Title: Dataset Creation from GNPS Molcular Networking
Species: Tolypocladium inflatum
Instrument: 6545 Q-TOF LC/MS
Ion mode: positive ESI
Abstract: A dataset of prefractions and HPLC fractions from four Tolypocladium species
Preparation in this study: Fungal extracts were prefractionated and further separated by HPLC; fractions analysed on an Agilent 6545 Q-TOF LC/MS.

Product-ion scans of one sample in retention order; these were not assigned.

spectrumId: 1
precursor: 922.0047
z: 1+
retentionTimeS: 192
68.9709 (297)
73.0090 (411)
95.0091 (355)
147.1153 (100)
229.9216 (135)
259.9304 (219)
289.9381 (301)
322.7698 (27)
414.9345 (171)
439.9919 (74)
440.6898 (86)
506.2049 (149)
545.8496 (156)
545.9481 (218)
566.9664 (70)
599.0557 (167)
677.9709 (250)
760.2262 (151)
789.9865 (410)
790.9908 (223)
807.9987 (83)
922.0054 (1000)

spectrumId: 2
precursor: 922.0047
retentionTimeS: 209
149.9478 (115)
413.1704 (192)
636.1512 (81)
677.9671 (47)
799.4573 (36)
889.2751 (24)
903.0170 (38)
922.0067 (1000)

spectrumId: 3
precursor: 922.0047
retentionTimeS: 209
92.0306 (63)
199.9852 (469)
237.9432 (498)
237.9757 (27)
238.9523 (150)
250.9104 (430)
319.9304 (224)
341.9334 (482)
349.9801 (156)
350.9691 (381)
452.9365 (140)
454.9286 (79)
503.9413 (352)
525.9633 (66)
565.9551 (175)
582.0816 (129)
677.9761 (93)
678.9720 (77)
789.9851 (1000)
790.9906 (330)
791.9976 (30)
807.9992 (79)
922.0073 (651)

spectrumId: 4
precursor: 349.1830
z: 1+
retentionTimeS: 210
69.0323 (933)
95.0847 (950)
105.0709 (638)
119.0140 (1000)
119.0848 (720)
128.0601 (924)
135.1152 (782)
142.0777 (363)
158.0701 (635)
176.9063 (498)
180.8665 (624)
206.9980 (265)

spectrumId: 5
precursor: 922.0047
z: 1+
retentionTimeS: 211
846.6075 (75)
857.5756 (92)
922.0071 (1000)

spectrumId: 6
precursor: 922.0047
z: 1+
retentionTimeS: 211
89.0595 (119)
144.9505 (110)
677.9743 (20)
789.9905 (126)
797.4051 (8)
922.0013 (1000)

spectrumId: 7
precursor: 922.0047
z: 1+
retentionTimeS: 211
68.9951 (336)
175.9847 (613)
176.0112 (19)
234.9140 (234)
321.9290 (95)
342.9220 (150)
431.9420 (48)
441.9954 (124)
545.9492 (128)
657.9725 (73)
677.9587 (109)
679.9728 (24)
789.9923 (382)
790.9459 (108)
792.9661 (78)
922.0067 (1000)

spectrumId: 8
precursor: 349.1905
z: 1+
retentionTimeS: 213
97.0997 (273)
109.0989 (1000)
112.1106 (329)
127.0740 (797)
150.8052 (248)
165.0910 (317)
215.1760 (996)
219.1000 (804)
225.1588 (469)
278.1458 (197)
287.1935 (284)
302.8777 (125)
303.1942 (648)
305.2053 (599)
332.1897 (480)
335.1819 (203)

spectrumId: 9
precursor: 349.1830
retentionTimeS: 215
69.0707 (64)
172.1172 (101)
287.1650 (169)
289.1768 (79)
302.1927 (58)
303.1990 (36)
306.8413 (151)
349.1811 (1000)

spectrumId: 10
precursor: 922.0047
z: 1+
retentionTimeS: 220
853.8198 (96)
855.2932 (37)
901.8692 (191)
922.0062 (1000)

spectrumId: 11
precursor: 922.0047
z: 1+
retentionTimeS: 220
217.9639 (104)
299.9238 (330)
413.9336 (297)
545.9538 (308)
563.9620 (92)
675.9786 (530)
677.9791 (448)
700.1234 (141)
789.9852 (502)
791.0010 (548)
905.1904 (109)
922.0011 (1000)

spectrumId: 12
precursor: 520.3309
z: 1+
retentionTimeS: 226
89.0587 (1000)
133.0846 (372)
221.1358 (264)
222.1395 (407)
403.1456 (508)
478.9368 (54)
504.2346 (27)
504.3134 (154)
505.3149 (413)

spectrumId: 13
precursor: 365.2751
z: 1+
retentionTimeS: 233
126.0510 (605)
185.0385 (190)
203.0495 (249)
203.0671 (51)
203.1414 (27)
217.8921 (338)
235.1855 (432)
240.2277 (672)
246.1141 (111)
262.2115 (323)
263.2127 (256)
265.0778 (296)
283.1673 (647)
307.2691 (1000)
308.2727 (412)
327.0127 (399)
349.1808 (95)
351.1317 (124)
351.1913 (63)
365.2755 (881)

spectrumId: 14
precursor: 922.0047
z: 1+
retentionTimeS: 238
592.3550 (36)
877.3264 (38)
922.0067 (1000)

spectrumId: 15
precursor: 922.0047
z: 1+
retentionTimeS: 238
95.0085 (319)
166.0276 (86)
227.9255 (137)
233.9031 (223)
250.9099 (446)
251.9552 (353)
292.9281 (146)
297.9578 (209)
299.9232 (692)
320.9168 (191)
450.8648 (41)
453.9541 (95)
536.2952 (87)
565.9589 (157)
677.9758 (68)
789.9833 (755)
791.9976 (46)
922.0037 (1000)

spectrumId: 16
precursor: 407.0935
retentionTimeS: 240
150.0903 (1000)
283.1056 (346)
293.2102 (147)
331.8114 (59)
350.1842 (312)
407.0919 (492)

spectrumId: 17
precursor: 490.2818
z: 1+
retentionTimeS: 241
89.0601 (953)
119.0713 (838)
147.0620 (810)
185.0900 (101)
320.1923 (1000)
356.8356 (356)
378.1682 (307)
400.0603 (519)
403.1675 (318)
422.8042 (156)
431.2023 (386)
451.0382 (223)
473.1630 (396)
475.2403 (173)
490.2857 (462)

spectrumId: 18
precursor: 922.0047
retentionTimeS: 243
95.0085 (112)
230.9218 (64)
237.9700 (128)
319.9305 (184)
321.9304 (309)
340.9341 (263)
341.9332 (180)
342.9234 (71)
348.9736 (127)
431.9420 (92)
433.9450 (494)
455.0299 (81)
545.9469 (47)
565.9576 (266)
566.2970 (30)
583.2012 (82)
602.3007 (126)
677.9868 (34)
769.9824 (12)
789.9763 (149)
790.0038 (173)
791.0493 (118)
916.0347 (29)
922.0025 (1000)

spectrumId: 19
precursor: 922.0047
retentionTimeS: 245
64.9765 (214)
85.0995 (278)
93.0137 (90)
194.9925 (220)
236.9569 (284)
319.9384 (49)
565.9797 (75)
677.9726 (142)
789.9855 (238)
790.0721 (50)
791.0004 (110)
922.0067 (1000)

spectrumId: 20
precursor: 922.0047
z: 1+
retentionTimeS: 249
87.0456 (141)
445.1425 (27)
554.0528 (28)
651.3461 (140)
724.6736 (83)
922.0065 (1000)

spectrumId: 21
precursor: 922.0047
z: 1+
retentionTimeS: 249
250.9109 (232)
321.9303 (176)
434.9369 (184)
460.9859 (276)
565.9568 (561)
595.6671 (533)
677.9752 (223)
678.4105 (39)
681.2197 (170)
789.9865 (626)
790.9907 (142)
807.9894 (191)
922.0062 (1000)

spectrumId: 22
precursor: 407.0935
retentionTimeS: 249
95.0490 (238)
142.9406 (131)
151.0375 (175)
193.0426 (427)
199.0768 (427)
215.2516 (987)
265.1039 (85)
283.1100 (710)
287.1431 (1000)
287.1758 (37)
349.1812 (413)
407.0959 (606)

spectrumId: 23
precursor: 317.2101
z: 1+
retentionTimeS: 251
57.0684 (1000)
90.9764 (363)
189.0894 (478)
191.1448 (184)
199.1445 (125)
201.1288 (242)
216.9339 (93)
271.1640 (189)
271.2023 (239)
273.1805 (476)
275.1852 (304)
291.1883 (226)
299.9170 (394)
300.6991 (140)
300.7895 (56)
317.2131 (805)

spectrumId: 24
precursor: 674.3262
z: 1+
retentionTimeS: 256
159.0812 (87)
319.1728 (28)
561.7557 (31)
607.3084 (62)
629.0377 (33)
658.3762 (9)
674.3279 (1000)

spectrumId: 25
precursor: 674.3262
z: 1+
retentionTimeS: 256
186.0629 (141)
224.0681 (73)
253.1023 (383)
267.1674 (45)
388.1877 (26)
656.3215 (302)
659.3288 (60)
674.3273 (1000)

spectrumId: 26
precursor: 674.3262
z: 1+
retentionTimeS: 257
177.1126 (50)
327.2127 (85)
361.1330 (53)
364.1830 (59)
405.2062 (28)
674.3297 (1000)

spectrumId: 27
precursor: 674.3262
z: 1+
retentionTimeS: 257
253.1091 (82)
254.1080 (46)
317.1290 (190)
348.7914 (35)
444.3657 (57)
445.1901 (19)
462.2249 (33)
476.7921 (158)
501.1279 (133)
516.2365 (98)
541.2558 (8)
656.3249 (145)
657.3213 (75)
674.3288 (1000)

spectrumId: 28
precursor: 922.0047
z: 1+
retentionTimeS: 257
146.1156 (15)
298.9194 (150)
508.1462 (21)
657.3723 (27)
709.3113 (18)
789.9757 (63)
922.0081 (1000)

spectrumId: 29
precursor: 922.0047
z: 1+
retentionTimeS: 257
138.0515 (126)
167.9361 (123)
175.9898 (150)
229.9189 (320)
236.9590 (53)
248.9132 (189)
321.1439 (99)
428.1444 (293)
429.9582 (152)
453.9620 (190)
454.9286 (125)
545.9493 (223)
546.3204 (126)
565.9551 (115)
607.9677 (143)
643.2800 (74)
677.9854 (285)
678.9067 (80)
789.9886 (438)
790.9913 (149)
791.2056 (117)
828.4193 (205)
922.0092 (1000)

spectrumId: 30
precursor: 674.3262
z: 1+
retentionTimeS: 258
171.0623 (166)
291.1944 (98)
347.1783 (74)
564.0840 (40)
603.1777 (55)
631.4009 (38)
674.3262 (1000)
